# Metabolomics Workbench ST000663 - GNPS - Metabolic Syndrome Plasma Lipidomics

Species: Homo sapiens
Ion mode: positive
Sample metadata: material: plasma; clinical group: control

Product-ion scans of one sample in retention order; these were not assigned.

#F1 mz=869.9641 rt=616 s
peakList = [(184.0657,0.277),(237.2414,0.157),(250.2548,0.108),(265.2680,0.166),(579.5214,0.082),(782.5528,0.286),(782.5804,1.000)]

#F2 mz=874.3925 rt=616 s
peakList = [(573.4845,0.116),(574.4885,0.222),(575.5006,0.517),(576.5032,1.000),(578.5192,0.119),(599.5005,0.303),(600.5040,0.670),(601.5140,0.088),(602.5190,0.165),(856.7418,0.344)]

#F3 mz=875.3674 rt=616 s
peakList = [(574.4888,0.190),(575.4974,0.473),(576.5042,0.894),(577.5078,1.000),(599.4987,0.138),(600.5033,0.557),(601.5078,0.697),(602.5184,0.131),(603.5211,0.159),(857.7454,0.477)]

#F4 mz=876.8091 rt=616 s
peakList = [(575.4938,0.255),(576.4998,0.534),(577.5061,0.862),(578.5106,1.000),(579.5126,0.698),(600.5045,0.231),(601.5081,0.468),(602.5089,0.740),(603.5117,0.609),(859.7477,0.610)]

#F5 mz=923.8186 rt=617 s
peakList = [(575.4992,0.685),(576.5035,0.950),(577.5149,0.558),(578.5195,0.844),(601.5148,0.565),(602.5182,1.000),(624.5008,0.608),(626.5217,0.506),(650.5160,0.539),(906.7572,0.919)]

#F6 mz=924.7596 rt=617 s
peakList = [(429.3711,0.515),(576.5024,0.219),(577.5104,0.243),(578.5195,0.204),(579.5170,0.185),(599.5004,0.346),(601.5128,0.324),(625.5130,0.352),(627.5265,1.000),(907.7644,0.612)]

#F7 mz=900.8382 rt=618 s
peakList = [(599.5001,0.285),(600.5034,0.782),(601.5082,1.000),(602.5184,0.925),(603.5217,0.974),(604.5352,0.217),(605.5375,0.230),(627.5223,0.056),(865.7473,0.105),(883.7598,0.817)]

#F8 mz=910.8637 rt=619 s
peakList = [(563.4979,0.148),(589.5135,0.737),(611.4995,0.244),(612.6016,0.207),(613.5170,0.191),(623.4961,0.143),(625.5140,0.127),(630.6144,0.132),(892.8368,1.000),(893.7527,0.347)]

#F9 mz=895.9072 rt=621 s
peakList = [(88.1132,1.000),(89.1163,0.329),(561.4864,0.747),(563.5018,0.682),(575.5009,0.303),(578.5195,0.333),(587.4985,0.560),(601.5051,0.696),(808.5753,0.331),(878.7708,0.283)]

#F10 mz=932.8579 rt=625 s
peakList = [(102.1288,0.578),(929.8600,0.013),(932.8558,1.000)]

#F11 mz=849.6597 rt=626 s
peakList = [(549.4850,0.304),(550.4879,0.383),(551.5003,0.348),(552.5037,0.447),(575.5003,0.669),(576.5031,1.000),(577.5145,0.175),(578.5179,0.250),(603.5316,0.055),(604.5332,0.088)]

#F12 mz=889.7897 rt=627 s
peakList = [(59.0632,0.057),(265.2537,0.060),(339.2874,0.045),(575.4991,0.352),(577.5129,0.333),(601.5132,0.381),(602.5117,0.044),(603.5300,0.223),(857.7488,0.051),(889.7861,1.000)]

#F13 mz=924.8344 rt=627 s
peakList = [(269.2251,0.064),(287.2361,0.102),(339.2872,0.073),(577.5148,0.254),(603.5301,1.000),(623.4974,0.197),(625.5136,0.434),(627.5286,0.202),(651.5291,0.155),(907.7668,0.326)]

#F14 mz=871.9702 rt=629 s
peakList = [(250.2519,0.159),(252.2656,0.106),(572.5725,0.828),(574.5920,0.451),(575.4983,0.123),(598.4903,0.075),(600.6068,0.117),(601.5132,0.255),(784.5829,1.000),(854.8130,0.075)]

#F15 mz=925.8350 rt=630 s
peakList = [(577.5150,0.571),(578.5175,0.946),(603.5306,0.525),(604.5342,1.000),(624.5023,0.292),(625.5155,0.165),(626.5161,0.393),(628.5344,0.251),(652.5336,0.278),(908.7731,0.647)]

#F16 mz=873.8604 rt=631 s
peakList = [(184.0741,0.195),(551.4906,0.175),(575.4973,0.445),(576.5045,0.952),(577.5146,0.206),(578.5160,0.164),(600.5056,0.607),(601.5179,0.256),(602.5168,0.144),(786.5937,1.000)]

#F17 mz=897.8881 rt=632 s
peakList = [(250.2539,0.085),(252.2672,0.103),(576.4938,0.113),(598.5891,0.569),(599.4995,0.101),(600.5029,0.294),(600.6037,1.000),(602.5079,0.095),(810.6018,0.578),(880.8549,0.197)]

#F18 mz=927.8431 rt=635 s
peakList = [(577.5140,0.418),(578.5188,0.617),(603.5294,0.313),(604.5325,0.565),(627.5297,0.477),(628.5337,0.959),(630.5470,0.278),(653.5466,0.274),(654.5494,0.650),(910.7871,1.000)]

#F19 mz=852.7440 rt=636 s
peakList = [(239.2348,0.023),(551.4989,0.264),(552.5040,0.623),(553.5063,0.504),(577.5159,0.382),(578.5186,0.985),(579.5227,1.000),(835.7645,0.030)]

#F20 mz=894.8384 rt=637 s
peakList = [(88.1106,0.121),(551.5120,0.074),(552.4852,0.081),(578.5172,0.166),(829.6586,0.090),(829.6733,0.144),(847.6860,0.055),(859.6775,0.083),(859.7031,0.073),(894.8340,1.000)]

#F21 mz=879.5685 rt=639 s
peakList = [(577.5143,0.258),(578.5194,0.849),(579.5227,1.000),(580.5262,0.273),(603.5312,0.119),(604.5344,0.464),(605.5377,0.660),(606.5405,0.169),(861.7772,0.034),(862.7819,0.022)]

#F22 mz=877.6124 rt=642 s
peakList = [(265.2517,0.025),(575.4999,0.093),(576.5073,0.058),(577.5145,1.000),(578.5206,0.738),(579.5314,0.071),(580.5319,0.049),(603.5308,0.563),(604.5330,0.553),(860.7755,0.044)]

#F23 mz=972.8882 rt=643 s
peakList = [(88.1132,0.200),(577.5114,0.012),(601.5127,0.044),(603.5311,0.102),(605.5400,0.060),(629.5468,0.005),(969.7202,0.006),(972.8902,1.000)]

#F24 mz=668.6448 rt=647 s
peakList = [(135.1163,0.021),(147.1164,0.030),(161.1322,0.032),(162.1354,0.022),(244.2129,0.024),(369.3501,0.435),(370.3533,1.000),(371.3568,0.688)]

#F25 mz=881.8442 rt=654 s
peakList = [(552.5058,0.498),(577.5146,0.274),(578.5154,0.408),(579.5289,1.000),(580.5316,0.751),(581.5377,0.665),(582.5295,0.572),(605.5435,0.276),(607.5587,0.826),(608.5623,0.940)]

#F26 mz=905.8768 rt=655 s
peakList = [(578.5171,0.050),(603.5295,0.400),(604.5332,0.749),(605.5456,0.559),(606.5488,1.000),(607.5629,0.054),(608.5640,0.112),(631.5587,0.035),(632.5627,0.086),(888.8035,0.038)]

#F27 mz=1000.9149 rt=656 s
peakList = [(88.1137,0.172),(350.3430,0.019),(579.5277,0.030),(605.5292,0.015),(605.5576,0.049),(866.7977,0.006),(913.8149,0.006),(919.5856,0.025),(1000.9175,1.000)]

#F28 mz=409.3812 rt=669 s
peakList = [(57.0741,0.073),(113.1333,0.040),(149.0223,1.000),(150.0271,0.468),(167.0371,0.053),(168.0403,0.059),(262.1531,0.098),(279.1610,0.127),(280.1577,0.114),(392.2878,0.687)]

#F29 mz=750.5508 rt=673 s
peakList = [(88.1135,0.186),(163.0746,0.034),(750.5544,1.000)]

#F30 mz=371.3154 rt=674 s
peakList = [(69.0722,0.075),(136.1179,0.119),(148.1250,0.124),(166.9521,0.226),(194.9647,0.079),(206.9931,0.097),(250.9537,0.089),(268.2597,0.092),(268.9773,1.000),(355.0575,0.255)]

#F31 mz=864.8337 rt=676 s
peakList = [(563.5355,0.194),(565.5512,0.864),(577.5137,0.201),(579.5278,0.040),(591.5673,1.000),(593.5785,0.029),(605.5482,0.037),(847.8097,0.156),(864.8304,0.626)]

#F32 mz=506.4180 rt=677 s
peakList = [(88.1113,0.333),(102.1311,0.112),(116.1418,1.000)]

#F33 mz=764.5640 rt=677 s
peakList = [(102.1285,0.089),(579.5312,0.239),(579.5540,0.172),(764.5633,1.000)]

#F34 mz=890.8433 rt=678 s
peakList = [(575.4971,0.062),(589.5547,0.113),(591.5660,0.902),(593.5809,0.617),(603.5319,0.137),(617.5808,0.438),(619.6043,0.104),(645.6121,0.104),(873.8153,0.168),(890.8427,1.000)]

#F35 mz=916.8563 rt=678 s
peakList = [(601.5192,0.207),(617.5849,0.786),(619.6000,0.919),(643.5954,0.474),(645.6104,0.173),(671.6261,0.074),(673.6309,0.056),(856.7079,0.069),(899.8220,0.162),(916.8674,1.000)]

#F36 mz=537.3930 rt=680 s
peakList = [(281.0545,0.028),(282.0518,0.078),(300.0620,0.100),(342.0136,0.069),(415.0297,0.025),(415.0469,0.025),(416.0313,0.049),(477.1299,0.027),(477.1915,0.027),(537.3907,1.000)]

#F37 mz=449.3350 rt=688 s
peakList = [(59.0632,0.872),(149.0414,0.023),(220.9715,0.092),(255.0072,0.030),(318.9928,0.044),(386.3500,0.048),(388.9175,0.049),(406.9999,0.050),(449.3354,1.000)]

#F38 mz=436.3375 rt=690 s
peakList = [(149.0184,0.710),(149.0285,0.142),(229.9272,1.000),(271.9779,0.320),(274.9752,0.193),(289.9817,0.991),(356.2898,0.659),(376.0212,0.677),(391.2868,0.920),(401.2319,0.932)]

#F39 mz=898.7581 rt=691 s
peakList = [(456.3775,0.034),(470.3977,0.415),(599.4931,0.055),(599.5157,0.014),(601.5054,0.019),(601.5257,0.057),(627.5493,0.011),(791.5563,0.015),(838.5543,0.015),(898.7637,1.000)]

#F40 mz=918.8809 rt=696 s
peakList = [(575.4899,0.312),(603.5314,0.051),(619.5971,0.485),(621.6130,0.886),(645.6135,0.995),(673.6300,0.228),(859.6040,0.141),(901.8215,0.082),(901.8483,0.101),(918.8712,1.000)]

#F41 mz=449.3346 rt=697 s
peakList = [(59.0631,0.886),(73.0142,0.022),(136.9477,0.061),(241.0532,0.081),(292.9766,0.022),(449.3367,1.000)]

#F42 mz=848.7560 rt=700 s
peakList = [(549.4862,0.388),(551.5052,0.221),(575.4977,0.444),(575.5224,0.138),(577.5177,0.281),(760.5840,0.060),(761.6014,0.093),(813.4733,0.154),(831.7208,0.197),(848.7667,1.000)]

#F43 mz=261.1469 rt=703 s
peakList = [(98.9755,1.000),(99.9777,0.334),(140.0002,0.167),(140.9835,0.149),(158.9968,0.337),(159.0309,0.099),(159.9995,0.298),(160.0350,0.199),(201.0614,0.111),(220.0482,0.093)]

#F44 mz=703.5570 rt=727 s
peakList = [(184.0727,0.057),(317.2085,0.047),(335.2159,0.083),(563.4380,0.049),(614.4672,0.050),(615.4708,0.292),(632.4786,0.048),(685.5447,0.183),(686.5527,0.056),(703.5573,1.000)]

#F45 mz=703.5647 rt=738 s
peakList = [(184.0722,0.052),(247.1283,0.030),(317.2059,0.030),(335.2190,0.060),(563.4408,0.031),(614.4609,0.029),(615.4688,0.223),(685.5493,0.158),(686.5580,0.031),(703.5599,1.000)]

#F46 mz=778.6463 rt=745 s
peakList = [(221.0479,0.106),(237.0426,0.094),(473.3289,0.192),(489.3226,0.047),(491.3368,0.206),(725.6092,0.055),(731.5831,0.058),(743.6167,1.000),(761.6283,0.266),(778.6527,0.683)]

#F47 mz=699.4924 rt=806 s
peakList = [(429.2452,0.021),(579.5320,0.230),(601.5120,0.304),(699.4891,1.000)]

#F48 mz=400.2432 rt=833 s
peakList = [(88.1131,1.000),(102.1291,0.037),(149.0207,0.021),(256.9609,0.027),(279.9308,0.057),(297.9420,0.044),(339.9280,0.031),(339.9677,0.068),(339.9931,0.031),(400.2486,0.199)]

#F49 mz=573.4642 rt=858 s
peakList = [(59.0630,0.302),(88.1116,0.016),(182.1884,0.063),(413.2570,0.135),(453.1826,0.012),(471.1856,0.048),(513.1382,0.038),(513.1974,0.088),(522.2999,0.013),(573.4581,1.000)]

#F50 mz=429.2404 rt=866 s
peakList = [(88.1140,0.053),(102.1300,0.041),(309.0467,0.042),(369.1894,0.031),(383.3325,0.094),(429.2359,1.000)]

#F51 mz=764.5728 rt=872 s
peakList = [(102.1288,0.147),(184.0729,0.007),(413.2704,0.007),(579.5331,0.277),(764.5639,1.000)]

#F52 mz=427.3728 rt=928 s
peakList = [(88.1136,0.065),(102.1281,0.509),(104.9921,0.129),(185.1152,0.156),(254.9787,0.146),(262.9810,0.669),(344.9812,1.000),(366.9546,0.132),(366.9721,0.088),(427.3709,0.047)]

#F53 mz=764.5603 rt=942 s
peakList = [(102.1284,0.119),(579.5291,0.266),(764.5673,1.000)]

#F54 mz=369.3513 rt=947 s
peakList = [(147.1160,0.050),(161.1303,0.047),(164.9528,0.232),(182.9628,0.102),(192.9599,0.099),(266.9781,1.000),(309.0542,0.029),(311.1240,0.032),(327.0767,0.028),(369.3491,0.650)]

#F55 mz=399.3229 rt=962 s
peakList = [(173.0953,0.070),(180.9773,0.033),(256.9621,0.165),(296.9434,0.031),(299.1645,0.039),(338.9648,0.526),(339.1511,0.044),(356.9793,0.102),(381.3125,0.225),(399.3224,1.000)]

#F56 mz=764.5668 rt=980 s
peakList = [(102.1284,0.138),(184.0673,0.008),(413.2600,0.012),(579.5300,0.271),(764.5666,1.000)]

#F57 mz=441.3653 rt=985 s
peakList = [(88.1135,0.345),(257.0045,0.084),(276.9488,0.175),(298.9532,0.091),(321.2068,0.518),(380.9043,0.359),(380.9318,0.103),(380.9552,1.000),(380.9827,0.205),(441.3637,0.690)]

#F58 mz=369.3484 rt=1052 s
peakList = [(102.1288,0.023),(164.9529,0.231),(182.9642,0.086),(192.9595,0.078),(221.0052,0.022),(266.9783,1.000),(311.1238,0.033),(327.0781,0.066),(352.1923,0.024),(369.3494,0.277)]

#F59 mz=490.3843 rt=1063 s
peakList = [(88.1137,0.097),(100.1126,0.356),(223.1269,0.044),(342.0119,0.082),(360.0100,0.084),(371.2421,1.000),(387.9296,0.058),(415.9329,0.272),(455.3466,0.063),(490.3880,0.558)]

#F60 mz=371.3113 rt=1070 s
peakList = [(59.0638,0.164),(129.0545,0.066),(164.9511,0.083),(166.9511,0.247),(184.9623,0.093),(194.9571,0.065),(222.9781,0.075),(266.9765,0.139),(268.9766,1.000),(354.2148,0.102)]

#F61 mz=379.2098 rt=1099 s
peakList = [(149.0223,0.127),(172.9436,0.114),(214.9538,1.000),(232.9646,0.177),(256.9633,0.199),(256.9986,0.093),(258.9425,0.088),(258.9634,0.084),(274.9743,0.085),(275.0094,0.117)]

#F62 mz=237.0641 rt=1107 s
peakList = [(98.9754,1.000),(116.9678,0.127),(116.9868,0.060),(158.9964,0.554),(159.0324,0.204),(177.0063,0.180),(177.0423,0.066),(195.0367,0.100),(219.0133,0.057),(219.0516,0.186)]

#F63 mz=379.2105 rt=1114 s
peakList = [(149.0231,0.110),(154.9333,0.067),(172.9435,0.121),(214.9533,1.000),(232.9642,0.197),(256.9624,0.215),(256.9980,0.113),(258.9555,0.228),(274.9763,0.072),(275.0107,0.117)]
